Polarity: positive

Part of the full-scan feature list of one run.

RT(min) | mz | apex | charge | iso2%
15.15 | 601.547 | 9.4e1 | - | -
15.15 | 780.528 | 8.1e1 | - | -
15.15 | 670.613 | 8.0e1 | - | -
15.15 | 613.542 | 6.2e1 | - | -
15.15 | 397.355 | 5.8e1 | - | -
15.15 | 616.455 | 5.6e1 | - | -
15.15 | 663.652 | 5.6e1 | - | -
15.15 | 657.603 | 4.8e1 | - | -
15.15 | 137.972 | 3.9e1 | - | -
15.16 | 531.470 | 1.5e2 | - | -
15.16 | 553.553 | 1.4e2 | - | -
15.16 | 421.358 | 1.1e2 | - | -
15.16 | 676.664 | 1.0e2 | - | -
15.16 | 243.895 | 9.1e1 | - | -
15.16 | 460.394 | 9.0e1 | - | -
15.16 | 672.647 | 8.8e1 | - | -
15.16 | 555.568 | 7.7e1 | - | -
15.16 | 541.561 | 7.2e1 | - | -
15.16 | 313.910 | 6.6e1 | - | -
15.16 | 142.996 | 6.5e1 | - | -
15.16 | 535.253 | 5.8e1 | - | -
15.16 | 486.503 | 5.8e1 | - | -
15.16 | 700.668 | 5.8e1 | - | -
15.16 | 611.634 | 5.2e1 | - | -
15.16 | 804.605 | 4.8e1 | - | -
15.16 | 384.364 | 4.5e1 | - | -
15.16 | 677.676 | 4.0e1 | - | -
15.17 | 424.390 | 1.6e2 | - | -
15.17 | 630.600 | 1.4e2 | - | -
15.17 | 561.526 | 1.3e2 | - | -
15.17 | 598.519 | 1.2e2 | - | -
15.17 | 458.375 | 6.5e1 | - | -
15.17 | 457.352 | 5.8e1 | - | -
15.17 | 354.938 | 5.1e1 | - | -
15.17 | 245.887 | 4.7e1 | - | -
15.17 | 174.967 | 4.5e1 | - | -
15.18 | 612.553 | 1.4e2 | - | -
15.18 | 543.471 | 1.1e2 | - | -
15.18 | 445.348 | 8.7e1 | - | -
15.18 | 668.612 | 7.0e1 | - | -
15.18 | 444.460 | 6.2e1 | - | -
15.18 | 378.325 | 4.0e1 | - | -
15.19 | 455.441 | 1.3e2 | - | -
15.19 | 419.347 | 6.5e1 | - | -
15.19 | 400.390 | 5.1e1 | - | -
15.20 | 474.408 | 1.2e2 | - | -
15.20 | 485.391 | 8.2e1 | - | -
15.20 | 716.552 | 6.8e1 | - | -
15.20 | 165.997 | 6.2e1 | - | -
15.20 | 444.366 | 5.9e1 | - | -
15.20 | 313.266 | 5.8e1 | - | -
15.20 | 652.569 | 4.9e1 | - | -
15.20 | 382.354 | 4.8e1 | - | -
15.20 | 642.588 | 1.2e2 | - | -
15.20 | 589.559 | 9.7e1 | - | -
15.20 | 527.437 | 8.5e1 | - | -
15.20 | 625.639 | 7.5e1 | - | -
15.20 | 183.974 | 4.7e1 | - | -
15.20 | 256.919 | 4.3e1 | - | -
15.20 | 114.021 | 3.9e1 | - | -
15.21 | 434.380 | 9.5e1 | - | -
15.21 | 435.368 | 8.8e1 | - | -
15.21 | 145.963 | 8.2e1 | - | -
15.21 | 688.675 | 7.0e1 | - | -
15.21 | 407.341 | 6.4e1 | - | -
15.21 | 824.553 | 6.0e1 | - | -
15.21 | 665.680 | 5.4e1 | - | -
15.21 | 241.893 | 5.4e1 | - | -
15.21 | 286.914 | 5.2e1 | - | -
15.21 | 256.276 | 5.1e1 | - | -
15.21 | 825.542 | 5.0e1 | - | -
15.21 | 702.691 | 4.6e1 | - | -
15.21 | 291.260 | 3.9e1 | - | -
15.22 | 456.459 | 2.0e2 | - | -
15.22 | 423.365 | 1.3e2 | - | -
15.22 | 503.437 | 1.3e2 | - | -
15.22 | 440.365 | 1.1e2 | - | -
15.22 | 609.617 | 1.1e2 | - | -
15.22 | 640.581 | 1.1e2 | - | -
15.22 | 702.538 | 9.3e1 | - | -
15.22 | 391.301 | 9.0e1 | - | -
15.22 | 601.549 | 8.7e1 | - | -
15.22 | 113.971 | 6.9e1 | - | -
15.22 | 443.339 | 6.9e1 | - | -
15.22 | 696.630 | 5.7e1 | - | -
15.22 | 458.367 | 5.6e1 | - | -
15.22 | 528.558 | 5.6e1 | - | -
15.22 | 687.647 | 5.5e1 | - | -
15.22 | 341.927 | 5.2e1 | - | -
15.22 | 726.659 | 5.2e1 | - | -
15.22 | 381.215 | 5.1e1 | - | -
15.22 | 339.278 | 4.6e1 | - | -
15.22 | 638.542 | 4.5e1 | - | -
15.22 | 327.272 | 4.4e1 | - | -
15.22 | 697.621 | 4.2e1 | - | -
15.22 | 717.544 | 3.9e1 | - | -
15.23 | 223.995 | 1.7e2 | - | -
15.23 | 449.393 | 1.0e2 | - | -
15.23 | 515.443 | 1.0e2 | - | -
15.23 | 433.357 | 9.7e1 | - | -
